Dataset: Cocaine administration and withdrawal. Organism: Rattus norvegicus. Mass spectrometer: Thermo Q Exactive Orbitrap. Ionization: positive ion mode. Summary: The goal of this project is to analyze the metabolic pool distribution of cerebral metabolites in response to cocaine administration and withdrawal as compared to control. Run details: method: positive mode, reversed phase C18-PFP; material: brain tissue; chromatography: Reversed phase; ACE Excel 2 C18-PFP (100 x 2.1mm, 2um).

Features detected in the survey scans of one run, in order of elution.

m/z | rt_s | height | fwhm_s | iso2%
146.2 | 30 | 1.0e6 | 4 | -
154.9 | 31 | 1.3e5 | 3 | -
166.1 | 32 | 2.9e5 | 3 | -
138.2 | 32 | 2.2e5 | 4 | -
136.9 | 32 | 6.5e5 | 4 | -
220.9 | 32 | 4.2e5 | 3 | -
178.8 | 32 | 2.6e5 | 4 | -
119.1 | 32 | 1.7e5 | 4 | -
149.0 | 32 | 1.4e5 | 4 | -
246.8 | 32 | 1.3e5 | 3 | -
150.9 | 33 | 4.2e6 | 4 | 16
164.8 | 33 | 4.1e5 | 3 | -
133.0 | 33 | 3.9e5 | 4 | -
123.0 | 33 | 8.7e6 | 4 | 14
218.8 | 33 | 1.4e6 | 4 | -
105.1 | 33 | 1.2e6 | 4 | -
103.3 | 33 | 7.3e5 | 3 | -
166.8 | 33 | 6.6e5 | 4 | -
139.0 | 33 | 5.5e5 | 4 | -
219.9 | 33 | 4.1e5 | 4 | -
89.3 | 33 | 2.9e5 | 3 | -
234.8 | 33 | 1.8e5 | 4 | 29
121.1 | 33 | 1.7e5 | 4 | -
232.9 | 33 | 1.4e5 | 4 | -
147.2 | 34 | 3.8e6 | 2 | -
185.1 | 36 | 2.3e5 | 3 | -
168.9 | 37 | 6.8e5 | 3 | -
191.0 | 37 | 4.7e5 | 3 | -
107.1 | 37 | 4.1e5 | 3 | -
207.0 | 37 | 3.1e5 | 3 | -
274.9 | 37 | 2.4e5 | 2 | -
342.8 | 37 | 1.8e5 | 3 | -
358.9 | 37 | 1.6e5 | 2 | -
290.9 | 37 | 1.5e5 | 3 | -
410.8 | 37 | 1.4e5 | 2 | -
494.7 | 37 | 1.4e5 | 2 | -
426.7 | 37 | 1.4e5 | 2 | -
194.1 | 37 | 3.5e5 | 2 | -
213.2 | 37 | 3.4e5 | 1 | -
178.2 | 37 | 1.3e5 | 5 | -
156.2 | 38 | 1.4e6 | 4 | -
128.1 | 38 | 2.1e5 | 1 | -
197.2 | 38 | 2.0e5 | 1 | -
175.2 | 38 | 6.5e6 | 2 | -
266.3 | 38 | 2.1e5 | 2 | -
329.9 | 38 | 1.9e5 | 2 | -
164.1 | 38 | 1.3e5 | 1 | -
104.2 | 38 | 2.3e7 | 1 | 3
224.2 | 38 | 3.4e5 | 1 | -
179.0 | 39 | 4.0e5 | 2 | -
215.0 | 39 | 3.0e5 | 1 | -
134.2 | 39 | 2.0e5 | 3 | -
133.2 | 39 | 1.8e5 | 2 | -
151.1 | 39 | 1.4e5 | 2 | -
340.8 | 39 | 1.3e5 | 1 | -
90.1 | 39 | 2.4e7 | 2 | -
184.2 | 39 | 1.3e6 | 2 | -
147.2 | 39 | 8.1e5 | 1 | -
277.0 | 39 | 7.4e5 | 2 | -
216.1 | 39 | 4.8e5 | 2 | -
269.9 | 40 | 3.6e5 | 2 | -
276.3 | 40 | 2.0e5 | 2 | -
208.9 | 40 | 1.3e5 | 2 | -
148.1 | 40 | 1.1e7 | 2 | 3
258.2 | 40 | 5.2e6 | 2 | 2
162.2 | 40 | 4.8e6 | 2 | -
120.1 | 40 | 2.5e6 | 2 | -
132.2 | 40 | 2.8e5 | 2 | -
306.9 | 40 | 2.6e5 | 2 | -
299.9 | 40 | 1.3e5 | 3 | -
294.8 | 40 | 1.2e5 | 3 | -
198.1 | 40 | 6.2e5 | 3 | -
327.7 | 40 | 3.4e5 | 2 | -
207.8 | 40 | 2.9e5 | 2 | -
291.2 | 40 | 1.2e5 | 2 | -
334.8 | 41 | 5.2e5 | 3 | -
121.2 | 41 | 5.1e5 | 2 | -
252.1 | 41 | 3.7e5 | 3 | -
166.1 | 41 | 1.5e6 | 2 | 9
170.1 | 41 | 4.6e5 | 3 | 5
349.9 | 41 | 1.9e5 | 2 | 13
180.9 | 41 | 1.7e5 | 4 | -
248.1 | 41 | 1.4e5 | 2 | -
357.0 | 41 | 1.2e5 | 2 | 19
118.2 | 41 | 6.3e5 | 2 | -
169.2 | 41 | 4.9e5 | 3 | -
205.2 | 41 | 2.1e5 | 3 | -
465.7 | 41 | 1.7e5 | 2 | -
472.7 | 41 | 1.4e5 | 2 | -
188.0 | 41 | 1.4e5 | 3 | -
286.0 | 42 | 1.3e6 | 2 | -
278.9 | 42 | 9.3e5 | 2 | 7
285.0 | 42 | 1.7e5 | 2 | -
146.2 | 42 | 6.2e5 | 2 | -
99.1 | 42 | 4.3e5 | 2 | -
153.0 | 42 | 2.6e5 | 2 | -
282.2 | 42 | 2.4e5 | 2 | -
222.1 | 42 | 2.1e5 | 5 | -
538.6 | 42 | 1.7e5 | 2 | -
191.0 | 43 | 1.1e6 | 2 | 2
440.8 | 43 | 8.8e5 | 2 | 4
310.1 | 43 | 2.9e5 | 2 | -
173.1 | 43 | 2.8e5 | 3 | -
127.2 | 43 | 2.6e5 | 2 | 15
131.0 | 43 | 1.2e5 | 2 | -
93.1 | 43 | 9.6e6 | 12 | -
111.0 | 43 | 1.3e6 | 8 | -
104.2 | 43 | 1.1e6 | 2 | -
185.0 | 43 | 7.9e5 | 4 | -
110.3 | 43 | 7.0e5 | 14 | -
782.8 | 43 | 5.8e5 | 2 | 9
684.8 | 43 | 4.4e5 | 2 | 10
360.0 | 43 | 2.1e5 | 4 | -
325.0 | 43 | 1.7e5 | 2 | -
514.9 | 43 | 1.5e5 | 2 | 13
157.1 | 44 | 4.7e5 | 2 | -
203.2 | 44 | 4.3e5 | 2 | -
116.1 | 44 | 3.5e7 | 2 | -
230.9 | 44 | 8.3e5 | 2 | -
207.8 | 44 | 3.8e5 | 2 | -
162.1 | 44 | 3.8e5 | 2 | -
457.9 | 44 | 2.4e5 | 2 | -
230.3 | 44 | 1.6e5 | 3 | -
124.9 | 46 | 5.4e5 | 14 | -
352.9 | 47 | 3.0e5 | 2 | 4
606.7 | 47 | 2.3e5 | 2 | 8
525.7 | 47 | 1.4e5 | 2 | -
272.0 | 47 | 5.9e5 | 2 | 3
508.8 | 47 | 4.9e5 | 2 | 7
198.1 | 47 | 2.4e5 | 3 | -
758.7 | 48 | 2.9e5 | 2 | 11
175.2 | 48 | 1.3e6 | 3 | -
504.0 | 48 | 1.3e5 | 3 | -
522.0 | 49 | 5.0e5 | 3 | 7
504.6 | 49 | 4.2e5 | 3 | -
486.7 | 49 | 3.0e5 | 2 | 5
602.8 | 49 | 2.8e5 | 5 | 7
168.2 | 49 | 1.4e5 | 4 | -
176.2 | 50 | 6.3e5 | 3 | -
306.1 | 50 | 1.4e5 | 2 | 6
255.0 | 51 | 2.1e6 | 2 | 2
150.1 | 52 | 1.0e6 | 2 | 17
228.1 | 53 | 4.1e5 | 2 | 4
102.2 | 53 | 2.1e5 | 10 | -
135.1 | 53 | 1.4e5 | 3 | -
666.8 | 53 | 6.8e5 | 2 | 9
683.9 | 53 | 4.5e5 | 3 | 8
666.1 | 53 | 1.4e5 | 2 | -
219.2 | 54 | 1.7e5 | 2 | -
278.1 | 54 | 8.2e5 | 3 | 4
160.2 | 54 | 3.4e5 | 2 | 10
136.1 | 55 | 2.1e5 | 2 | -
433.9 | 55 | 1.4e5 | 2 | -
174.2 | 56 | 4.7e5 | 2 | -
534.0 | 56 | 1.3e5 | 2 | -
118.1 | 57 | 3.9e7 | 3 | 1
234.9 | 57 | 1.6e6 | 2 | 2
784.0 | 57 | 9.9e5 | 2 | 10
234.2 | 57 | 3.8e5 | 2 | -
209.8 | 58 | 4.0e5 | 4 | -
146.2 | 58 | 7.5e5 | 2 | -
244.1 | 58 | 3.5e5 | 2 | -
130.1 | 61 | 9.9e5 | 2 | -
217.1 | 61 | 2.2e5 | 2 | -
113.1 | 61 | 4.9e5 | 2 | -
104.2 | 61 | 3.8e5 | 3 | -
189.1 | 62 | 2.2e5 | 2 | -
245.1 | 62 | 1.5e5 | 2 | -
324.0 | 62 | 2.2e5 | 2 | -
828.8 | 62 | 8.0e5 | 4 | 10
845.9 | 62 | 4.8e5 | 4 | 12
828.1 | 62 | 1.6e5 | 3 | -
256.1 | 63 | 1.8e5 | 2 | 6
998.0 | 64 | 2.0e5 | 2 | 7
170.1 | 64 | 8.1e6 | 2 | 1
130.2 | 65 | 3.1e5 | 2 | -
91.2 | 65 | 2.3e5 | 4 | -
185.0 | 65 | 2.3e5 | 3 | -
109.0 | 65 | 1.3e5 | 2 | -
169.1 | 65 | 1.4e6 | 4 | -
336.8 | 65 | 5.5e5 | 2 | 18
504.4 | 65 | 3.3e5 | 4 | -
176.1 | 65 | 1.5e5 | 2 | -
672.4 | 65 | 2.8e5 | 2 | 6
124.2 | 66 | 1.3e6 | 2 | -
153.1 | 66 | 2.3e7 | 2 | 5
488.5 | 66 | 2.2e5 | 2 | -
304.8 | 66 | 1.9e5 | 2 | -
656.4 | 66 | 1.6e5 | 3 | 6
993.1 | 66 | 1.2e5 | 1 | -
150.1 | 67 | 8.6e6 | 2 | -
297.6 | 67 | 3.5e5 | 2 | -
316.9 | 67 | 1.8e5 | 2 | -
296.9 | 67 | 1.2e5 | 3 | -
149.0 | 68 | 1.8e6 | 2 | -
166.0 | 68 | 9.4e5 | 4 | -
990.8 | 68 | 4.1e5 | 3 | -
131.1 | 68 | 1.6e5 | 3 | -
180.9 | 68 | 1.4e5 | 3 | -
280.1 | 68 | 4.1e6 | 2 | 5
137.1 | 68 | 1.6e6 | 2 | -
247.2 | 68 | 4.1e5 | 2 | 5
123.1 | 68 | 3.2e5 | 2 | -
230.2 | 68 | 2.4e5 | 2 | -
114.2 | 69 | 6.6e5 | 2 | -
139.0 | 69 | 2.1e5 | 4 | -
657.8 | 74 | 1.9e5 | 4 | 4
739.2 | 75 | 4.8e5 | 3 | -
316.2 | 75 | 3.1e5 | 2 | -
747.7 | 75 | 2.1e5 | 3 | -
346.2 | 75 | 1.3e5 | 2 | -
756.4 | 75 | 1.2e5 | 2 | -
820.4 | 75 | 4.9e5 | 3 | -
819.5 | 75 | 1.3e5 | 3 | -
820.0 | 76 | 4.7e5 | 2 | -
901.2 | 76 | 2.4e5 | 2 | 6
153.1 | 76 | 1.5e6 | 2 | -
202.2 | 76 | 2.6e5 | 2 | 12
900.7 | 76 | 2.1e5 | 2 | -
304.9 | 76 | 1.5e5 | 1 | -
312.1 | 76 | 4.1e5 | 3 | 10
259.1 | 76 | 3.5e5 | 2 | -
982.3 | 76 | 1.9e5 | 3 | -
977.1 | 76 | 1.3e5 | 2 | -
124.2 | 77 | 3.5e5 | 4 | -
221.1 | 77 | 2.3e5 | 2 | -
139.0 | 77 | 1.9e5 | 4 | -
107.1 | 77 | 1.7e5 | 3 | -
981.9 | 77 | 1.7e5 | 2 | -
391.0 | 77 | 1.5e5 | 2 | 8
241.2 | 77 | 2.7e5 | 10 | -
332.1 | 77 | 1.5e5 | 4 | -
225.1 | 77 | 2.1e6 | 2 | 3
130.1 | 77 | 7.3e5 | 2 | -
348.1 | 77 | 2.7e5 | 2 | 5
147.0 | 77 | 2.4e5 | 2 | -
223.1 | 77 | 1.5e5 | 2 | -
162.0 | 78 | 2.1e5 | 3 | -
288.8 | 78 | 1.7e5 | 2 | 8
233.2 | 79 | 2.8e5 | 2 | 8
374.2 | 79 | 1.7e5 | 2 | -
488.1 | 79 | 1.2e5 | 3 | -
186.1 | 80 | 6.1e6 | 2 | 1
429.7 | 80 | 9.7e5 | 2 | 5
488.7 | 80 | 5.5e5 | 2 | 5
672.8 | 80 | 3.0e5 | 3 | -
375.0 | 80 | 1.4e5 | 2 | -
673.4 | 80 | 3.0e5 | 2 | -
182.2 | 80 | 2.9e5 | 2 | -
185.3 | 80 | 2.6e5 | 3 | -
429.1 | 80 | 2.0e5 | 2 | -
190.1 | 80 | 1.6e5 | 3 | -
245.1 | 80 | 1.2e6 | 3 | 3
326.2 | 81 | 1.7e5 | 2 | -
102.2 | 81 | 2.4e5 | 20 | -
196.1 | 82 | 6.4e5 | 3 | 11
174.2 | 82 | 1.2e5 | 2 | -
119.1 | 82 | 4.1e5 | 2 | -
136.1 | 82 | 1.9e5 | 2 | -
150.9 | 82 | 1.7e5 | 2 | -
238.1 | 83 | 8.5e5 | 2 | -
181.1 | 83 | 2.5e5 | 2 | -
145.2 | 83 | 1.6e5 | 18 | -
164.1 | 84 | 2.6e5 | 2 | -
260.2 | 84 | 2.3e5 | 2 | -
386.0 | 84 | 2.2e5 | 3 | -
135.1 | 85 | 2.0e5 | 2 | -
152.1 | 85 | 1.7e5 | 2 | -
346.0 | 85 | 1.2e5 | 3 | -
268.1 | 86 | 1.5e5 | 2 | -
468.3 | 86 | 1.5e5 | 2 | -
132.1 | 86 | 4.6e7 | 2 | 1
262.8 | 86 | 2.2e6 | 2 | 3
262.1 | 86 | 4.1e5 | 2 | -
476.6 | 86 | 1.3e5 | 2 | -
538.0 | 87 | 3.1e5 | 2 | 6
86.2 | 87 | 2.3e5 | 2 | -
223.9 | 87 | 1.3e5 | 2 | -
252.1 | 87 | 3.1e5 | 2 | -
276.1 | 87 | 1.8e5 | 2 | -
284.0 | 88 | 1.0e6 | 2 | 3
269.0 | 89 | 1.5e6 | 2 | 2
402.8 | 89 | 1.3e6 | 2 | 5
536.9 | 89 | 1.2e6 | 2 | 5
551.7 | 89 | 4.5e5 | 2 | 4
135.1 | 89 | 2.2e7 | 2 | 1
399.7 | 89 | 1.8e6 | 2 | 13
399.0 | 89 | 3.4e5 | 2 | -
132.2 | 90 | 4.1e7 | 3 | -
265.9 | 90 | 1.2e6 | 2 | -
262.2 | 90 | 3.4e5 | 2 | -
262.9 | 90 | 1.7e6 | 2 | 11
86.3 | 90 | 1.6e5 | 3 | -
159.2 | 93 | 3.5e5 | 2 | -
126.2 | 94 | 3.3e5 | 2 | -
212.1 | 94 | 1.8e5 | 2 | -
194.2 | 94 | 1.4e5 | 3 | -
294.1 | 95 | 4.6e6 | 2 | 2
180.2 | 95 | 6.8e5 | 2 | 5
288.1 | 96 | 2.4e5 | 2 | -
371.1 | 96 | 6.0e5 | 2 | 5
285.0 | 97 | 2.1e5 | 2 | -
186.1 | 98 | 1.9e5 | 18 | -
162.1 | 98 | 1.6e5 | 2 | -
183.1 | 98 | 1.9e5 | 2 | -
198.1 | 100 | 3.1e5 | 2 | -
285.1 | 100 | 1.7e5 | 2 | 9
95.7 | 100 | 1.3e5 | 4 | -
133.1 | 102 | 1.3e5 | 3 | -
209.1 | 103 | 8.0e6 | 2 | 1
416.7 | 103 | 2.1e5 | 2 | -
298.0 | 103 | 1.9e5 | 2 | -
96.1 | 105 | 2.3e5 | 3 | -
290.1 | 107 | 1.5e5 | 2 | -
413.9 | 109 | 1.4e5 | 2 | -
174.2 | 110 | 1.9e7 | 2 | 1
360.1 | 110 | 2.4e5 | 2 | -
347.0 | 110 | 3.2e5 | 2 | -
151.2 | 110 | 2.3e5 | 2 | -
338.9 | 111 | 4.0e5 | 2 | -
247.2 | 111 | 2.3e5 | 2 | -
120.2 | 111 | 1.9e5 | 2 | -
166.1 | 111 | 4.0e7 | 2 | 1
330.8 | 111 | 1.9e6 | 2 | 3
362.7 | 112 | 3.0e5 | 1 | -
225.2 | 112 | 1.6e5 | 2 | -
198.1 | 112 | 3.9e6 | 2 | 2
328.1 | 114 | 2.6e6 | 2 | -
360.2 | 114 | 2.9e5 | 2 | -
455.6 | 114 | 1.8e5 | 2 | -
520.0 | 117 | 3.8e5 | 2 | 9
269.1 | 117 | 1.4e5 | 2 | 12
196.0 | 117 | 3.4e5 | 3 | -
95.9 | 117 | 2.3e5 | 7 | -
133.1 | 118 | 1.4e5 | 2 | -
220.1 | 120 | 4.2e6 | 2 | 2
438.6 | 120 | 4.0e5 | 2 | -
451.6 | 120 | 1.2e5 | 3 | -
384.1 | 120 | 9.1e5 | 2 | -
602.2 | 120 | 1.3e5 | 3 | -
473.3 | 121 | 1.7e5 | 2 | 15
357.9 | 122 | 1.5e6 | 2 | 4
374.9 | 122 | 6.7e5 | 2 | 3
714.9 | 122 | 3.3e5 | 2 | 10
316.3 | 122 | 1.4e5 | 2 | -
386.2 | 122 | 1.3e5 | 2 | -
714.8 | 122 | 2.1e5 | 5 | 16
374.3 | 122 | 1.3e5 | 3 | -
342.0 | 122 | 1.3e5 | 2 | 20
189.1 | 123 | 1.8e5 | 2 | -
419.9 | 123 | 1.3e5 | 3 | -
96.0 | 124 | 2.8e5 | 8 | -
418.1 | 124 | 1.8e5 | 3 | -
438.9 | 124 | 2.9e5 | 2 | -
625.0 | 126 | 1.5e5 | 1 | -
469.4 | 126 | 6.6e5 | 2 | -
625.4 | 126 | 4.4e5 | 3 | -
375.8 | 126 | 1.9e5 | 2 | -
403.2 | 126 | 1.3e5 | 2 | -
357.9 | 127 | 2.1e5 | 2 | -
162.1 | 127 | 2.1e5 | 2 | -
316.2 | 128 | 2.9e5 | 2 | -
186.1 | 129 | 1.6e5 | 18 | -
367.1 | 129 | 7.4e5 | 2 | 4
419.0 | 130 | 4.6e5 | 2 | 6
210.1 | 131 | 1.4e7 | 2 | 2
209.3 | 131 | 1.2e6 | 2 | -
418.2 | 131 | 1.4e5 | 2 | -
404.9 | 131 | 1.2e5 | 2 | -
413.9 | 131 | 6.3e5 | 1 | 5
196.1 | 131 | 2.9e5 | 3 | -
399.9 | 131 | 2.4e5 | 2 | 8
205.1 | 132 | 3.5e7 | 2 | 1
408.8 | 132 | 2.4e6 | 2 | 4
96.2 | 132 | 3.9e5 | 5 | -
817.1 | 132 | 2.1e5 | 2 | -
188.2 | 132 | 1.9e5 | 2 | -
471.8 | 132 | 2.0e5 | 2 | -
117.1 | 132 | 1.8e5 | 2 | -
288.2 | 132 | 1.4e5 | 2 | -
256.0 | 133 | 3.3e5 | 2 | -
464.9 | 135 | 4.3e5 | 2 | -
696.6 | 135 | 1.4e5 | 2 | -
316.2 | 136 | 1.5e5 | 2 | -
459.6 | 137 | 2.7e5 | 3 | -
612.3 | 137 | 2.0e5 | 2 | 4
130.2 | 140 | 2.8e6 | 2 | -
226.0 | 140 | 1.8e5 | 2 | -
146.2 | 142 | 1.9e5 | 3 | -
626.1 | 145 | 1.6e5 | 3 | -
114.2 | 146 | 3.5e5 | 3 | -
96.0 | 146 | 3.0e5 | 7 | -
300.1 | 146 | 3.4e5 | 3 | -
237.1 | 146 | 1.5e5 | 2 | -
596.2 | 147 | 2.2e5 | 2 | -
261.2 | 147 | 1.3e5 | 2 | -
440.3 | 148 | 3.2e5 | 2 | -
435.8 | 149 | 1.6e5 | 2 | -
653.0 | 149 | 1.2e5 | 2 | -
469.6 | 149 | 7.7e5 | 2 | -
